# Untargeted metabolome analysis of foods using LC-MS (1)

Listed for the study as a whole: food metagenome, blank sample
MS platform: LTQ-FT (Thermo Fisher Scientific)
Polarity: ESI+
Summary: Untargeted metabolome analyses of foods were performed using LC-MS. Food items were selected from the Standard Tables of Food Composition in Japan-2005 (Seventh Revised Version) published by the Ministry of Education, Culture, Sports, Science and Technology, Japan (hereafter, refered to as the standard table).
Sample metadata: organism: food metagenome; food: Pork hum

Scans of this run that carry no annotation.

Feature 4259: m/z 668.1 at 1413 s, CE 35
peaks <- data.frame(mz_values = c(570.3, 533.1, 435.2, 515.1, 307.0, 650.0, 605.7, 273.5, 603.2, 513.6, 614.5, 323.2, 556.1, 341.2, 247.4, 625.3, 548.3),
  intensity_values = c(1000, 485, 434, 161, 129, 81, 66, 46, 36, 31, 31, 29, 28, 27, 24, 22, 21))

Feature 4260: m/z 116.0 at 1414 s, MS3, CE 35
peaks <- data.frame(mz_values = c(69.9, 57.4),
  intensity_values = c(1000, 27))

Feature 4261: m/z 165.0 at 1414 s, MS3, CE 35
peaks <- data.frame(mz_values = c(147.0, 128.8, 101.1, 98.8),
  intensity_values = c(1000, 187, 33, 23))

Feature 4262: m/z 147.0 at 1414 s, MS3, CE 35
peaks <- data.frame(mz_values = c(68.9, 129.0, 54.7, 82.8, 111.0, 53.4),
  intensity_values = c(1000, 405, 156, 51, 50, 45))

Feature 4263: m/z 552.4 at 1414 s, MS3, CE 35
peaks <- data.frame(mz_values = c(453.3, 524.3, 452.3, 357.5, 230.1, 323.5, 419.8, 386.4, 535.5, 494.5, 390.6),
  intensity_values = c(1000, 629, 375, 351, 288, 271, 208, 116, 116, 88, 72))

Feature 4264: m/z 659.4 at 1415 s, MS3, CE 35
peaks <- data.frame(mz_values = c(457.3, 439.6, 422.3, 584.4, 329.3, 440.6, 642.3, 624.5, 370.3, 312.3, 458.3, 364.3, 215.3, 459.2, 405.2),
  intensity_values = c(1000, 210, 79, 70, 63, 54, 45, 44, 43, 37, 36, 27, 25, 23, 21))

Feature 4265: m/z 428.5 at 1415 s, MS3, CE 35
peaks <- data.frame(mz_values = c(321.3, 410.9, 303.3, 377.7, 419.9, 329.1, 354.4),
  intensity_values = c(1000, 784, 522, 355, 297, 241, 96))

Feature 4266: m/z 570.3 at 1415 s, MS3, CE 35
peaks <- data.frame(mz_values = c(435.2, 306.9, 555.1, 159.7, 473.7),
  intensity_values = c(1000, 496, 461, 282, 74))

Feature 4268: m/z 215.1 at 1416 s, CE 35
peaks <- data.frame(mz_values = c(115.9, 169.0),
  intensity_values = c(1000, 21))

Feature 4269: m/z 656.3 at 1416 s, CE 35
peaks <- data.frame(mz_values = c(557.3, 460.3, 551.3, 638.4, 422.4, 443.3, 523.3, 620.2, 639.3, 445.3, 442.1, 355.3, 363.1, 452.2, 539.3, 635.2),
  intensity_values = c(1000, 426, 354, 223, 127, 65, 53, 41, 40, 28, 28, 26, 24, 23, 23, 21))

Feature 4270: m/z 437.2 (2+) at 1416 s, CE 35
peaks <- data.frame(mz_values = c(659.4, 571.4, 215.1, 660.5, 187.1, 428.3, 428.9, 329.4, 413.0, 534.0, 381.4, 426.4, 545.4, 572.4, 457.4, 419.3),
  intensity_values = c(1000, 287, 179, 175, 168, 136, 59, 56, 51, 38, 35, 34, 32, 30, 28, 26))

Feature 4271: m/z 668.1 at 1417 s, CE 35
peaks <- data.frame(mz_values = c(435.0, 405.0, 570.3, 533.4, 485.4, 515.2, 509.2, 307.1),
  intensity_values = c(1000, 876, 708, 386, 274, 230, 179, 169))
